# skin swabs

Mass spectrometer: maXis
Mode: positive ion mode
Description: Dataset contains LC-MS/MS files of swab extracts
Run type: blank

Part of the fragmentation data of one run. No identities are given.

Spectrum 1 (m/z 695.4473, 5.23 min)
m/z	I(rel)
89.0614	59
117.0939	49
133.0880	69
134.0880	52
143.1411	49
177.1095	56
215.1330	78
245.1912	43
278.1845	53
280.1643	52
285.1871	48
297.1438	82
338.2446	91
353.1019	70
357.2032	365
358.2077	52
359.2163	1000
359.2734	53
360.2252	256
363.2351	44
377.1599	44
378.2244	44
379.1578	55
400.2455	59
409.2959	55
437.2124	142
438.2022	45
439.2103	56
490.1375	76
544.0627	43
658.2881	78
677.4464	52
681.8943	50
692.4457	119
693.4193	49
695.4547	110

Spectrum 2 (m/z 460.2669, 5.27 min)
m/z	I(rel)
101.0656	93
111.0418	91
111.0789	65
113.0954	100
114.0592	74
119.0845	664
120.0889	71
133.0834	77
135.0792	134
141.1149	90
145.0524	88
145.0995	60
147.0648	64
147.1030	204
173.0776	110
191.1678	71
205.1429	73
222.1854	85
227.0881	79
233.0981	82
239.1292	130
260.1965	58
268.2263	82
273.2130	78
277.1330	71
296.2446	59
300.2872	62
385.1606	86
415.2111	1000
415.3183	59
416.2081	162
427.3119	72
441.2902	77
457.2632	71
458.3377	60
460.2675	387

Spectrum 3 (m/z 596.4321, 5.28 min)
m/z	I(rel)
116.0849	202
201.1322	109
212.2334	131
221.1396	152
223.1525	115
227.2321	108
242.2496	165
242.2722	113
249.1762	146
250.1720	146
268.2346	123
301.1244	159
320.6981	194
323.1930	180
325.1855	113
353.2206	133
362.1583	127
385.0939	115
388.2541	196
392.7782	146
413.2019	127
418.3597	171
430.3701	152
435.1083	129
477.2557	169
533.3420	202
561.3882	123
563.2048	111
564.3718	138
575.2695	125
577.3675	117
581.4045	177
585.3719	175
593.3875	1000
594.3832	346
594.4207	269

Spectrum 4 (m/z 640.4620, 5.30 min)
m/z	I(rel)
133.0876	89
164.9729	52
169.0967	47
185.1193	64
224.1967	55
255.2291	57
268.2292	50
280.8152	48
295.2049	47
296.1425	56
305.2591	56
319.2924	71
321.2597	53
323.2606	57
333.2111	47
349.1143	53
388.7780	66
398.2969	57
416.3463	53
437.1903	107
461.2685	48
485.1184	62
492.3279	122
493.3318	57
536.3403	55
546.8440	64
560.4036	84
560.4395	78
569.9388	53
617.2770	47
622.2673	53
637.4122	135
637.8933	52
638.3632	63
638.4197	180
640.4625	1000

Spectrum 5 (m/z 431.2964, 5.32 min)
m/z	I(rel)
80.9481	110
85.0626	74
123.0924	85
133.0865	71
147.1015	78
148.1014	84
203.1223	95
228.1209	275
235.0605	69
289.1291	82
289.1574	70
297.1524	67
297.2178	63
303.7032	89
305.2479	58
334.7216	65
338.1436	55
343.2214	84
344.3354	87
345.0383	94
349.2653	69
355.2544	62
357.2762	69
359.2051	75
371.1913	68
390.2080	75
391.2053	64
404.2503	107
413.2760	62
413.3014	80
421.7621	102
428.2842	76
429.2415	71
429.3051	167
429.4030	64
431.2973	1000

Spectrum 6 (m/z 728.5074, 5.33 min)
m/z	I(rel)
87.0406	150
89.0577	110
133.0824	180
139.1223	99
162.0702	96
177.1126	187
206.1332	116
221.0818	104
271.0897	116
281.1180	102
281.9855	123
308.2061	130
319.2360	96
339.2460	114
359.2178	170
366.2412	114
375.1980	119
405.9694	151
460.3738	257
462.3714	162
466.7968	102
483.1654	102
492.3173	128
504.3815	106
556.2217	124
595.2225	110
641.3315	110
646.6483	98
648.4678	1000
649.4724	138
655.4023	116
684.1091	116
722.6724	112
725.4789	139
726.4102	211
726.5115	126

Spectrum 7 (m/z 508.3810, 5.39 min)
m/z	I(rel)
85.0751	122
153.0976	100
176.1232	98
193.1157	110
199.1267	128
205.0153	117
226.2102	163
227.2247	216
235.1542	96
254.2075	172
255.1729	99
255.2081	95
270.2450	224
291.2166	97
314.2700	746
315.2792	96
315.3137	95
326.2173	151
336.0706	122
339.7167	93
340.7068	107
342.7159	149
351.2536	104
358.2969	935
359.2988	418
366.7413	101
402.3224	1000
403.3213	186
437.2091	110
446.3529	245
447.3364	106
471.3056	97
490.3769	278
491.3669	102
492.3464	124
508.3853	637

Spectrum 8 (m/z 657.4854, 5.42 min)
m/z	I(rel)
89.0590	70
117.0891	72
176.1311	112
226.2170	156
229.1455	70
253.1743	72
270.2423	151
308.2250	72
314.2630	115
314.2852	98
315.2736	148
319.2175	75
323.1613	81
333.2202	76
358.2976	295
359.3045	91
393.2059	90
402.3211	1000
403.3194	269
446.3479	786
447.3489	184
490.3781	848
492.3967	121
534.3922	219
540.8359	74
578.4229	139
621.3342	69
622.4725	79
623.4650	81
640.4677	807
641.4741	265
642.4783	125
654.5189	70
655.3717	120
655.4531	98
655.7678	77

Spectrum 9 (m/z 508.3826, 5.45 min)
m/z	I(rel)
97.1158	17
133.0813	14
135.1183	16
147.1033	19
166.0857	13
193.0477	51
195.0567	15
199.1067	13
201.1310	14
207.1253	13
220.1266	14
226.2162	1000
227.2200	160
228.2279	22
230.1468	15
237.0734	26
238.0778	17
260.2185	18
282.1930	19
283.1768	17
287.1992	13
318.2595	13
323.2602	23
326.2245	32
384.1740	15
385.3178	13
408.7516	28
430.7621	15
438.8777	17
458.1924	17
464.3602	290
465.3675	49
474.2828	14
506.3261	28
506.3755	15
508.3853	598

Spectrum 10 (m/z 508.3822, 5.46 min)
m/z	I(rel)
89.0554	85
103.0758	218
133.0805	110
177.1118	60
193.0520	76
207.0164	102
207.0528	97
209.1415	80
211.8392	69
226.2145	1000
227.2227	234
227.2672	72
228.1112	70
230.1429	80
237.0774	62
249.1621	104
251.0360	62
262.1461	80
270.2389	79
271.1758	60
275.1185	83
323.2006	81
326.2159	82
395.1912	67
404.7253	59
422.2550	73
427.2881	67
456.1889	58
464.3586	201
465.3627	203
471.3409	99
475.3238	59
490.3607	59
506.3097	58
506.3706	123
508.3831	884

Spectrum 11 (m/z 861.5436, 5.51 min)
m/z	I(rel)
133.0925	100
140.0661	67
181.0893	68
212.2362	104
236.1369	94
241.2673	74
309.1411	75
340.1971	64
341.2078	115
357.2040	293
358.2040	73
359.2236	1000
360.2192	197
361.2263	75
369.2256	93
379.9498	74
391.3056	74
458.3299	88
463.9858	75
479.6898	79
523.2656	97
525.3158	491
526.3170	136
527.3244	78
539.0833	78
542.2853	74
548.9485	73
567.3708	66
673.3105	78
690.2864	84
729.3944	66
814.9825	70
827.5676	74
839.1151	79
859.5427	71
861.5505	271

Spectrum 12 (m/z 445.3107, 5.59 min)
m/z	I(rel)
109.0961	17
175.1298	15
187.1355	14
209.0992	15
214.0626	14
215.0900	13
229.1637	14
232.1076	14
253.1988	12
263.1022	18
270.2366	12
297.1141	11
319.2289	14
329.2180	10
341.2095	16
345.1497	21
354.2411	10
359.2004	12
360.3239	10
362.2514	17
375.1761	12
377.2610	13
391.1391	13
399.2851	18
409.9589	12
413.2885	15
418.3503	11
425.3055	10
425.3289	11
427.3895	17
441.2160	18
442.3097	118
443.2337	12
443.2721	12
443.3194	138
445.3142	1000

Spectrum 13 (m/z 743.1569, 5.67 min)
m/z	I(rel)
149.0237	72
177.1159	42
193.0486	1000
193.1346	48
194.0518	86
195.0560	44
199.1670	52
252.2378	52
307.1915	43
314.2735	51
315.2697	96
343.0651	44
373.1928	50
385.0888	394
405.0961	56
469.2925	52
485.3654	54
496.2596	42
506.7467	45
535.1116	56
537.2870	46
558.7039	58
577.1387	219
578.1428	74
578.2157	66
578.4136	81
579.1226	44
604.8708	49
699.3941	46
703.3830	64
725.1438	106
726.1362	50
728.5165	333
739.5009	71
740.5131	44
741.4445	76

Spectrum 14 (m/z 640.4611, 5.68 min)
m/z	I(rel)
89.0645	96
103.0751	94
133.0879	129
162.0686	76
163.1486	97
165.1285	83
177.1070	72
217.1451	86
255.1603	98
274.2184	73
287.1386	77
314.2664	957
315.1933	86
315.2720	234
316.2690	77
319.2274	102
327.2094	78
358.2933	118
402.3231	353
403.3352	111
404.3244	74
415.7838	82
446.3543	105
447.3476	76
490.3747	89
491.3969	89
502.7658	112
504.2982	93
522.0081	78
534.3945	129
577.3492	82
596.4243	309
597.4479	74
622.4536	75
637.4180	97
640.4668	1000

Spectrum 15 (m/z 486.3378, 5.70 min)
m/z	I(rel)
147.0913	110
158.0841	114
165.0712	96
171.1223	102
176.1848	72
177.1138	184
181.1342	81
203.1452	130
213.1522	106
215.1752	121
249.1681	100
288.2161	95
293.1909	117
315.2044	195
337.2395	90
343.1740	90
353.1332	76
355.1886	81
356.2046	136
359.1914	157
371.2377	97
382.2068	75
389.1560	102
391.2106	81
405.3400	90
406.1140	123
423.1101	75
423.3038	86
425.1692	140
467.3547	130
469.3353	86
471.3838	120
482.3010	88
484.2928	119
484.3965	181
486.3372	1000

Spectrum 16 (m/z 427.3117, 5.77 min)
m/z	I(rel)
103.0766	670
109.1131	835
142.9353	794
149.1348	680
164.9104	639
189.0962	722
191.1748	278
216.1489	144
222.1582	546
245.1411	825
247.1752	763
261.2441	650
269.1838	330
280.1893	464
281.1762	247
284.1401	691
284.1902	505
303.1481	1000
318.0827	711
325.1044	660
347.2648	845
357.2296	237
365.2914	773
380.1767	330
383.2169	763
384.3013	629
387.2049	701
387.2363	546
400.2999	670
407.2809	546
411.2690	763

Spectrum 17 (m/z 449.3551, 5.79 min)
m/z	I(rel)
89.0563	94
133.0851	109
212.2397	96
252.2321	107
255.2421	987
256.2428	266
256.2668	78
263.1910	59
284.2209	97
322.1167	66
325.1488	148
341.1900	79
343.1976	63
350.2148	89
351.2238	65
355.1954	112
357.1775	69
357.3377	41
358.1920	36
360.1711	102
363.1395	86
369.2893	43
383.1355	147
391.9556	74
406.3503	1000
407.3540	266
409.9742	57
411.3068	68
412.2842	94
429.3051	129
431.3162	121
432.3341	152
434.3246	56
446.0023	72
447.2943	112
449.3591	679

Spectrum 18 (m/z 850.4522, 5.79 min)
m/z	I(rel)
131.1079	73
210.2200	81
228.9052	66
237.0756	115
263.1186	61
275.1466	102
276.1593	90
291.1767	89
297.1343	57
311.2191	57
313.0669	125
330.2990	88
341.0747	72
374.3234	77
385.0906	182
408.3245	74
460.3152	62
481.0875	84
497.3716	58
527.3936	62
529.3380	58
651.3322	62
660.2589	62
670.3702	92
683.3440	58
754.4192	61
798.4103	60
807.9875	62
809.0133	58
826.3242	76
833.4099	61
846.5041	57
846.5537	73
847.5800	111
848.4921	57
850.4634	1000

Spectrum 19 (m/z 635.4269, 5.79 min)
m/z	I(rel)
89.0574	46
133.0858	98
145.1030	49
147.0994	68
177.0552	41
177.1126	51
219.1584	38
227.1631	48
227.2056	38
231.0565	63
243.1004	43
245.2184	55
247.1991	56
271.2106	39
274.2769	60
310.2119	49
315.2325	58
316.2204	51
317.2141	223
318.2169	58
319.2227	221
428.1417	45
446.3508	126
521.3470	68
560.4127	50
569.3206	55
589.4210	46
619.2924	48
628.8727	43
632.4176	47
632.8176	61
633.3509	54
633.3930	106
633.4322	69
633.5108	51
635.4310	1000

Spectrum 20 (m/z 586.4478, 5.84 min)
m/z	I(rel)
89.0625	126
131.0992	146
133.0831	310
135.1011	104
147.1017	112
153.1046	138
160.1144	102
161.1164	113
177.1098	219
191.1430	104
205.1476	138
215.1296	163
219.1153	96
221.1465	164
263.0850	102
271.0992	143
273.2323	99
287.0899	116
305.2430	104
312.2111	175
315.1016	109
315.1722	96
321.2299	111
347.1647	190
379.2353	113
393.8063	128
415.2563	129
507.2761	103
508.0302	99
516.3874	107
531.3242	121
566.4064	103
569.4381	214
570.3276	100
584.3817	112
586.4551	1000

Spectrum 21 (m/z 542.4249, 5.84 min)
m/z	I(rel)
124.0800	75
133.0896	64
162.1089	68
177.1077	73
178.1154	75
192.1342	68
205.1447	73
212.2392	60
215.1985	91
217.2068	63
221.1586	54
225.0875	63
226.1027	75
227.2585	54
228.1139	84
240.1079	53
299.2107	68
313.1767	61
320.2173	56
341.6811	54
361.2405	56
361.3055	69
382.1590	53
384.6976	60
389.1941	54
405.2542	68
428.3459	116
461.2828	61
500.3621	55
509.9952	54
525.3956	151
526.3987	141
527.3265	103
527.4032	71
532.3705	59
542.4286	1000

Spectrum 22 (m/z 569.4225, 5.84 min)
m/z	I(rel)
89.0604	296
127.0758	306
148.1032	349
155.1020	423
177.1108	1000
179.1234	285
185.1533	384
215.1966	602
240.2280	306
250.1711	320
253.1663	324
259.2233	922
260.2263	324
279.1842	426
294.7111	345
295.2201	349
297.2200	285
307.2077	289
317.2795	373
319.2131	430
328.1602	377
332.2025	500
353.2195	289
355.2321	352
356.2621	292
361.2508	394
433.2742	345
528.8013	500
551.3826	303
559.3722	317
566.2815	310
566.3331	317
566.3970	303
566.7480	447
567.3872	359
569.4279	672

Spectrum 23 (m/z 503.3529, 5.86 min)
m/z	I(rel)
87.0815	24
101.0793	16
103.0771	22
124.0837	20
125.1369	18
133.0861	32
177.1097	33
183.1721	17
185.1531	18
196.9116	16
197.1133	15
213.1618	21
217.2167	17
221.1495	23
223.1385	25
228.0607	22
228.1259	42
251.1694	27
265.2942	16
289.2491	20
330.6865	18
341.1994	15
343.1947	23
348.1739	18
391.6747	21
392.2033	15
393.1918	16
409.3177	31
416.1873	23
457.2848	20
459.1809	15
497.9590	23
501.3286	39
501.4852	15
501.7878	22
503.3553	1000

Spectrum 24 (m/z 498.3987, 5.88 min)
m/z	I(rel)
111.0807	139
131.1057	136
135.1146	110
145.0994	131
147.1015	102
173.1000	146
187.1494	530
189.1648	141
191.1357	95
201.1639	82
205.1465	114
215.1696	140
215.2070	86
228.1228	120
247.1702	115
253.1773	90
293.2179	105
306.7884	98
319.2260	135
368.3030	81
377.2880	94
391.3007	162
395.2907	127
409.3142	474
413.3041	359
414.1754	82
419.2986	183
437.3034	129
441.3102	84
455.3153	212
481.3766	694
482.3737	192
483.3056	99
483.3729	140
496.3401	103
498.4034	1000

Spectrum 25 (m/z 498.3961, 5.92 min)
m/z	I(rel)
158.0859	193
173.1427	141
176.1058	232
177.1119	470
191.1838	162
197.1395	212
205.1559	145
214.1691	146
221.1878	225
244.2084	143
248.1527	186
254.1647	182
258.2505	160
273.2405	332
280.1758	138
286.2574	143
331.3021	172
349.1878	155
352.2451	181
377.1765	150
384.2316	181
409.3143	210
411.3051	148
413.2970	170
417.2082	155
428.3430	267
429.3425	158
437.3425	167
455.3074	139
460.7483	139
481.3293	162
481.3771	616
482.3749	274
495.2430	146
496.3094	198
498.4031	1000

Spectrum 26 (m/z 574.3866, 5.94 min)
m/z	I(rel)
89.0632	113
101.0597	91
103.0838	68
129.0875	85
131.0699	193
133.0862	315
173.1329	90
175.0652	61
176.1033	86
177.1221	59
221.1410	132
255.2163	63
256.1116	82
258.2404	433
259.2531	139
267.1646	80
277.2397	65
283.1881	81
292.2145	60
300.2750	73
305.1530	62
307.2108	61
319.2285	563
321.1092	66
342.2706	91
466.3946	60
496.2682	80
516.3882	173
517.3743	120
540.3070	63
547.3248	63
569.2980	64
570.8434	79
571.8410	88
572.3683	156
574.3900	1000

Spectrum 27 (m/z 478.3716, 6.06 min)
m/z	I(rel)
212.2370	26
240.2315	1000
241.2337	175
372.3063	15
434.3456	106
450.3776	29
451.3773	16
459.3468	10
478.3730	594

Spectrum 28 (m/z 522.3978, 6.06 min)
m/z	I(rel)
83.0498	35
89.0618	57
128.0689	26
133.0783	32
134.0908	40
147.1012	30
152.1113	31
159.1259	34
160.1118	50
177.1155	25
207.0479	52
210.2167	23
226.2149	39
233.0675	43
240.2321	1000
240.2762	28
241.1494	39
241.2339	152
242.2341	24
243.1677	38
249.0508	38
251.0805	34
279.0570	24
284.2678	33
287.6816	28
433.2298	27
462.2170	34
478.3737	341
479.3743	66
481.2631	26
486.3103	25
494.4029	37
498.5009	26
504.3826	26
514.7829	25
522.4000	726

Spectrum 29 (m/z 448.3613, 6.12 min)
m/z	I(rel)
113.1289	14
121.0667	21
123.0715	26
133.0843	27
155.0708	16
177.1140	21
209.1139	20
212.2320	17
219.1555	21
236.1618	20
254.2476	1000
255.2512	136
256.2503	102
311.1210	29
314.2425	23
315.1956	20
337.1635	19
342.1742	16
346.3060	16
359.3142	20
364.1795	22
374.1799	20
389.2242	16
391.3004	26
404.3320	19
405.1900	68
406.3525	19
419.7435	25
428.2545	17
434.3634	31
440.7959	40
442.3779	25
443.2097	17
446.2766	21
446.3826	19
448.3642	264

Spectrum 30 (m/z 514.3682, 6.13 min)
m/z	I(rel)
120.9871	46
133.0823	59
153.1293	34
163.1577	75
164.1546	44
167.1070	54
176.1423	40
177.1667	36
191.1315	39
191.1881	55
193.0524	35
195.1256	38
203.1827	58
221.1238	42
223.1474	43
247.1718	44
261.1308	58
275.1935	40
312.2983	35
366.0575	35
385.2424	37
393.3128	34
410.3516	42
425.3444	95
439.3172	36
446.3501	39
455.3654	75
457.3413	58
471.3510	49
493.3261	39
494.2679	52
495.3904	138
511.3337	92
512.3495	119
512.4158	132
514.3714	1000
